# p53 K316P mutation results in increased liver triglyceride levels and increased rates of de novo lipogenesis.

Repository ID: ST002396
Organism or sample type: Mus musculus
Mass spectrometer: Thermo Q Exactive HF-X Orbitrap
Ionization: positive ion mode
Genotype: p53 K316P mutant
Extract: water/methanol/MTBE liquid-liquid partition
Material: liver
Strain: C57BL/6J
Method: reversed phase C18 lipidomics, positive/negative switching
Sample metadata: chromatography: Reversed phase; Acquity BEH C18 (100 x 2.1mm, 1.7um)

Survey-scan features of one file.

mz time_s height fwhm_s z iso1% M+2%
1541.9427 785 5.1e6 7 1 73 39
704.6922 785 5.0e6 7 1 63 -
824.6845 785 4.9e6 14 - - -
861.6370 785 4.8e6 14 1 55 -
802.6923 785 4.2e6 22 1 52 -
910.7468 785 3.4e6 8 1 56 -
369.4289 785 3.1e6 115 - - -
996.3295 785 3.1e6 5 - - -
959.7928 785 2.0e6 8 - - -
909.7770 785 1.8e6 11 - - -
853.7132 785 1.7e6 29 - - -
789.6157 785 9.4e5 11 - - -
882.7343 786 1.7e7 5 1 68 25
696.6869 786 7.1e6 5 1 54 -
936.8059 786 4.4e6 7 1 49 -
1000.8335 786 3.7e6 12 1 73 -
986.8211 786 3.6e6 12 1 69 -
995.3343 786 2.6e6 7 - - -
678.6759 786 2.2e6 10 - - -
792.5560 786 1.5e6 45 - - -
831.6885 786 1.3e6 11 - - -
284.3315 786 1.2e6 75 - - -
537.4881 786 1.2e6 14 - - -
951.8204 788 2.6e6 11 - - -
797.6668 788 1.8e6 10 - - -
1013.7010 789 1.5e7 7 1 65 34
1012.8355 789 1.1e7 8 1 61 -
789.6803 789 1.1e7 10 - - -
1026.8500 789 9.8e6 10 1 81 39
213.1639 789 5.7e6 7 - - -
938.7765 789 5.0e6 11 1 77 -
1435.9668 789 4.5e6 5 1 106 -
544.4447 789 3.2e6 15 - - -
1823.4176 789 3.0e6 5 - - -
907.7131 789 2.5e6 5 - - -
429.3189 789 1.7e6 12 - - -
515.4101 789 1.5e6 12 - - -
290.2692 789 1.2e6 10 - - -
1500.9952 790 2.2e7 12 1 46 -
975.7431 790 1.7e7 7 1 82 -
846.6669 790 9.6e6 14 - - -
695.5032 790 8.4e6 7 1 52 -
1518.0286 790 8.3e6 14 1 55 -
823.6816 790 7.4e6 19 - - -
984.8037 790 5.4e6 9 1 59 -
1522.9786 790 5.3e6 12 1 108 -
1076.8623 790 2.6e6 5 - - -
635.5970 790 2.2e6 7 - - -
1773.4038 790 2.1e6 5 - - -
541.4256 790 2.0e6 7 - - -
898.7816 790 1.8e6 7 - - -
311.2371 790 1.4e6 11 - - -
648.7380 792 2.1e7 5 1 51 -
1495.9597 792 2.0e7 7 1 97 -
874.7297 792 1.2e7 7 - - -
1018.7849 792 1.1e7 9 1 83 -
962.8204 792 1.1e7 11 1 61 28
976.8318 792 9.2e6 12 1 88 30
619.6027 792 5.6e6 8 1 49 -
676.6616 792 4.6e6 8 1 42 -
1156.8856 792 3.0e6 5 - - -
948.7990 792 2.8e6 11 - - -
1371.9345 792 2.5e6 5 - - -
340.3941 792 2.4e6 91 - - -
637.6133 792 2.4e6 5 - - -
909.6949 792 1.9e6 5 - - -
1397.9495 793 2.7e7 7 1 87 36
1414.9773 793 1.0e7 7 1 86 35
936.7608 793 7.9e6 9 1 58 -
1419.9289 793 6.5e6 7 1 66 -
268.2636 793 4.1e6 31 - - -
496.4441 793 2.7e6 12 - - -
858.7074 793 2.4e6 11 - - -
1092.7682 793 1.8e6 31 - - -
812.6107 793 1.6e6 19 - - -
712.6451 795 1.8e7 9 1 55 13
905.7413 795 8.7e6 16 - - -
593.4570 795 7.7e6 5 1 33 -
828.7091 795 7.1e6 16 1 62 -
240.2322 795 6.8e6 59 - - -
439.3781 795 6.6e6 8 1 46 -
243.2877 795 6.5e6 180 - - -
1494.9409 795 4.1e6 15 - - -
523.4725 795 3.8e6 9 - - -
549.4872 795 3.7e6 14 - - -
967.8169 795 3.0e6 7 - - -
218.6823 795 3.0e6 18 - - -
533.4571 795 2.7e6 5 - - -
557.4574 795 2.3e6 11 - - -
559.4720 795 2.3e6 11 - - -
1201.8652 795 1.8e6 50 - - -
1107.7892 795 1.6e6 30 - - -
738.6601 796 2.0e7 8 1 50 21
1487.9376 796 1.9e7 7 1 100 47
491.4091 796 1.4e7 7 1 32 -
467.4096 796 1.3e7 9 1 41 -
577.5199 796 1.3e7 38 1 45 -
1551.0983 796 8.7e6 8 1 81 -
493.4256 796 8.4e6 15 1 42 -
465.3942 796 6.2e6 7 1 39 -
941.8010 796 4.5e6 7 - - -
863.7116 796 3.6e6 8 - - -
1456.9973 796 3.6e6 9 - - -
583.4719 796 3.6e6 9 - - -
930.7536 797 2.6e7 7 1 60 -
1187.7475 797 6.8e6 8 1 69 -
1169.7403 797 4.9e6 7 1 74 -
1537.0843 797 4.2e6 7 - - -
1431.9693 797 4.2e6 7 1 126 70
586.4917 797 2.9e6 8 - - -
1502.8952 797 2.4e6 12 - - -
285.2214 797 1.6e6 5 - - -
890.7806 799 1.4e7 7 1 59 -
697.5174 799 4.8e6 7 - - -
567.4414 799 4.5e6 9 1 35 -
591.4984 799 4.2e6 8 - - -
988.8342 800 2.6e7 10 1 60 -
952.7480 800 2.4e7 7 - - -
1203.3358 800 1.8e7 5 1 95 66
1002.8484 800 1.8e7 10 1 88 -
671.5027 800 1.6e7 7 1 41 -
960.8014 800 9.4e6 11 1 79 -
799.6795 800 9.1e6 8 1 58 -
977.7603 800 8.4e6 7 - - -
916.7939 800 5.7e6 9 1 90 -
883.7178 800 5.3e6 7 - - -
1038.8465 800 5.1e6 7 - - -
955.7592 800 5.0e6 9 - - -
999.7419 800 4.8e6 5 - - -
710.7008 800 4.2e6 5 - - -
1044.8005 800 4.0e6 7 - - -
900.8012 800 3.4e6 5 - - -
639.4996 800 2.8e6 7 - - -
1010.8160 800 2.7e6 8 - - -
788.8957 800 2.6e6 5 - - -
618.5168 800 2.6e6 12 - - -
975.8221 800 2.3e6 5 - - -
980.7691 800 2.1e6 5 - - -
973.7264 801 2.6e7 7 1 69 -
1202.3359 801 1.4e7 5 - - -
989.7013 801 9.7e6 7 1 87 -
1518.0304 801 8.0e6 5 - - -
821.6622 801 7.6e6 10 1 55 -
795.6475 801 4.4e6 7 - - -
426.4672 801 4.2e6 5 - - -
660.6651 803 1.0e7 5 1 48 -
619.4728 803 1.0e7 11 1 39 -
863.6522 803 9.6e6 7 - - -
517.4255 803 9.3e6 8 1 39 -
912.8058 803 8.4e6 10 - - -
926.8180 803 5.9e6 5 - - -
522.4609 803 4.0e6 8 - - -
628.5333 803 3.8e6 5 - - -
854.7233 804 2.5e7 7 1 51 -
952.8328 804 2.2e7 7 1 80 -
947.7129 804 1.3e7 5 1 84 -
833.7017 804 6.6e6 7 - - -
1438.9857 804 6.2e6 8 - - -
911.7886 804 4.9e6 20 - - -
1523.9892 804 2.3e6 7 - - -
1750.4181 805 6.7e6 10 - - -
615.4996 805 6.6e6 11 1 46 -
1800.4291 805 4.8e6 7 1 126 -
1184.8417 805 4.4e6 170 - - -
1745.4578 805 4.4e6 12 1 133 -
428.2847 805 2.9e6 137 - - -
859.7173 807 1.4e7 8 - - -
936.8018 807 1.2e7 12 - - -
886.7493 807 8.4e6 7 - - -
1771.4740 807 6.7e6 8 1 104 -
950.8171 807 5.7e6 10 1 68 -
912.7639 807 5.4e6 11 - - -
1826.4463 807 5.1e6 7 - - -
523.4511 807 4.1e6 8 - - -
261.2214 807 3.3e6 8 - - -
1520.0439 807 3.3e6 10 - - -
1014.8495 808 2.1e7 8 1 93 -
1028.8651 808 1.4e7 8 1 81 -
1776.4323 808 8.7e6 5 1 86 -
986.8158 808 8.1e6 7 1 79 -
1821.4927 808 4.6e6 7 1 71 -
218.6756 808 3.8e6 10 - - -
1000.7465 809 4.5e6 5 - - -
311.2369 809 4.0e6 11 - - -
335.2583 809 2.6e6 19 - - -
1447.9633 811 1.5e7 11 1 81 -
1399.9651 811 1.3e7 8 1 72 32
978.7618 811 7.3e6 7 - - -
1416.9911 811 5.2e6 7 - - -
804.7070 811 4.8e6 11 - - -
533.4571 811 4.0e6 8 - - -
778.6920 811 3.4e6 7 - - -
1496.9583 811 3.2e6 10 - - -
296.2950 811 2.8e6 35 - - -
1443.0074 812 2.3e7 10 1 100 44
973.7264 812 1.7e7 8 - - -
695.5028 812 1.3e7 5 1 54 -
673.5190 812 8.2e6 7 1 59 -
1038.8482 812 4.8e6 5 - - -
557.4571 812 4.7e6 7 - - -
